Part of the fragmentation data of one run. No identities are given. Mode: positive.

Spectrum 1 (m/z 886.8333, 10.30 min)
LARGE (over 25%): m/z 589.519	587.503	601.519	599.503	869.760
SMALL (up to 25%): m/z 591.535	613.517	603.533	575.503	851.751

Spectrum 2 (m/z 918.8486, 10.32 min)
LARGE (over 25%): m/z 918.847	88.114
SMALL (up to 25%): m/z 613.893	614.896	612.890	603.535

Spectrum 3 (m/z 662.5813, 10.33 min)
LARGE (over 25%): m/z 369.351	662.589
SMALL (up to 25%): m/z 365.317	161.128	367.338	313.294	133.104	179.181	173.129	95.089

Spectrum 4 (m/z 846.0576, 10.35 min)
LARGE (over 25%): m/z 588.588	575.490	828.725	828.809	758.574
SMALL (up to 25%): m/z 758.599	547.479

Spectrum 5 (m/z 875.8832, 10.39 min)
LARGE (over 25%): m/z 602.522	576.506	578.521	601.518	575.503	577.518	858.763
SMALL (up to 25%): m/z 604.537	603.537	263.237

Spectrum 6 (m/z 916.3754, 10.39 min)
LARGE (over 25%): m/z 611.879	612.886	613.890
SMALL (up to 25%): m/z 610.871	614.895

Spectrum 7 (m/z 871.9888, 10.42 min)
LARGE (over 25%): m/z 574.480	854.713	784.563	573.488	598.492	601.522	575.494	572.572
SMALL (up to 25%): m/z 854.762	589.511

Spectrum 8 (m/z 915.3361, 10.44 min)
LARGE (over 25%): m/z 915.335	611.880	610.873	612.886
SMALL (up to 25%): m/z 613.890	609.867	896.878	614.891

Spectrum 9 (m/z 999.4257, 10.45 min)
LARGE (over 25%): m/z 999.420
SMALL (up to 25%): m/z 116.143	102.129	939.710	88.115	939.771	894.875	678.591	601.497	89.119

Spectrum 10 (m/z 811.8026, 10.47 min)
LARGE (over 25%): m/z 811.802
SMALL (up to 25%): m/z 184.074	738.711	537.485	538.494	672.665	551.514	185.078	123.118	524.451

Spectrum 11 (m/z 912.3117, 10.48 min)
LARGE (over 25%): m/z 591.530	912.313	609.857	613.506	894.861	632.643
SMALL (up to 25%): m/z 625.505	895.767	269.228	895.728

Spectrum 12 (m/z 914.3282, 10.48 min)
LARGE (over 25%): m/z 914.335	615.530	592.545	601.520	591.534	895.873	615.620	897.783	896.781	609.866

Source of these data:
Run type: pooled QC
Method: QTOF positive mode
Project: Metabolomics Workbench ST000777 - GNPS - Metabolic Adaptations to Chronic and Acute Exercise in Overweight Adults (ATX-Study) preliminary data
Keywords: Metabolomics Workbench, ST000777, MS analysis
Accession: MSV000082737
